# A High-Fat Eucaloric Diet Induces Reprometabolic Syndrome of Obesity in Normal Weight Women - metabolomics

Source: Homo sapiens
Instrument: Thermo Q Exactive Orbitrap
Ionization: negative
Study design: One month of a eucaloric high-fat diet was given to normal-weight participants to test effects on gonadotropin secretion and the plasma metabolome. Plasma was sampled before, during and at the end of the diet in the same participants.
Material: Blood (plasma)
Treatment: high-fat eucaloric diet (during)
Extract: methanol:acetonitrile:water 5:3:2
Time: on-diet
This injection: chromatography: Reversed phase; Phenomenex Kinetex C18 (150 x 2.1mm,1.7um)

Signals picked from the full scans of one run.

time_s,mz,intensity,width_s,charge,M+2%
248,178.932,7.8e4,13,-,-
248,285.990,5.5e4,11,-,-
248,304.950,3.7e4,7,-,-
248,84.021,3.0e4,20,-,-
248,176.951,2.8e4,4,-,-
248,136.931,2.7e4,12,-,-
248,170.978,2.5e4,11,-,-
248,102.932,2.1e4,3,-,-
248,176.046,5.8e4,34,-,-
248,190.888,4.0e4,27,-,-
248,181.072,3.9e4,9,-,-
248,302.916,3.5e4,13,-,-
248,188.887,2.9e4,23,-,-
248,219.088,2.9e4,11,-,-
248,200.057,2.8e4,7,-,-
248,198.919,2.8e4,8,-,-
248,135.038,2.7e4,15,-,-
248,163.050,2.6e4,17,-,-
248,220.084,2.6e4,2,-,-
249,217.073,3.6e4,22,-,-
249,98.043,2.4e4,19,-,-
250,90.970,5.5e4,18,-,-
250,110.071,2.6e4,9,-,-
250,210.965,2.1e4,2,-,-
250,194.981,4.8e4,17,-,-
250,136.014,2.2e4,3,-,-
250,206.980,2.2e4,1,-,-
250,102.987,3.1e4,12,-,-
250,146.996,2.2e4,7,-,-
251,232.947,4.4e4,9,-,-
251,168.948,3.7e4,19,-,-
251,156.908,2.5e4,9,-,-
251,252.970,2.0e4,7,-,-
251,143.915,2.0e4,7,-,-
251,141.016,1.7e4,3,-,-
251,99.007,2.5e4,15,-,-
251,198.932,2.1e4,5,-,-
251,180.965,1.6e5,17,1,-
251,152.970,3.9e4,15,-,-
251,112.998,2.5e4,5,-,-
251,108.027,2.4e4,19,-,-
251,203.093,2.1e4,5,-,-
251,153.041,1.8e4,3,-,-
252,177.041,3.7e4,16,-,-
252,196.072,3.7e4,10,-,-
252,123.038,3.1e4,17,-,-
252,208.072,2.8e4,7,-,-
252,218.068,2.8e4,6,-,-
252,133.059,2.4e4,8,-,-
252,184.072,2.3e4,13,-,-
252,221.068,2.1e4,12,-,-
252,117.066,1.9e4,4,-,-
253,88.987,1.9e5,36,-,-
253,196.943,9.5e4,17,-,-
253,134.959,6.8e4,13,-,-
253,196.905,3.7e4,20,-,-
253,209.068,3.2e4,15,-,-
253,207.088,3.1e4,11,-,-
253,131.045,2.6e4,4,-,-
253,223.083,2.4e4,12,-,-
253,92.013,2.4e4,3,-,-
253,113.925,2.4e4,14,-,-
253,212.937,2.3e4,8,-,-
253,210.900,2.2e4,15,-,-
253,171.102,2.1e4,3,-,-
253,140.939,2.1e4,7,-,-
253,222.955,1.9e4,3,-,-
254,230.948,1.6e4,5,-,-
255,218.068,2.0e4,3,-,-
255,194.057,4.9e4,17,-,-
255,199.851,2.2e4,2,-,-
255,241.870,1.9e4,28,-,-
255,115.002,1.7e4,2,-,-
255,102.932,1.5e4,4,-,-
256,242.873,1.3e5,41,-,-
256,96.976,7.0e4,15,-,-
256,150.937,5.9e4,16,-,-
256,149.035,5.5e4,28,-,-
256,192.890,2.1e4,13,-,-
256,125.071,1.8e4,5,-,-
257,93.044,1.9e4,6,-,-
257,189.888,1.7e4,15,-,-
257,85.039,3.3e4,19,-,-
257,208.072,2.4e4,3,-,-
257,197.067,2.0e4,17,-,-
257,234.872,2.1e5,43,-,-
257,96.976,7.4e4,2,-,-
257,131.045,3.7e4,3,-,-
257,253.988,2.1e4,13,-,-
257,96.027,2.1e4,4,-,-
257,192.041,1.8e4,6,-,-
257,256.820,1.7e4,4,-,-
257,348.999,1.7e4,19,-,-
257,220.084,1.7e4,6,-,-
257,198.051,1.6e4,4,-,-
257,138.019,1.6e4,5,-,-
257,118.898,1.6e4,4,-,-
258,116.934,2.5e4,14,-,-
258,183.934,2.1e4,15,-,-
258,143.915,1.8e4,7,-,-
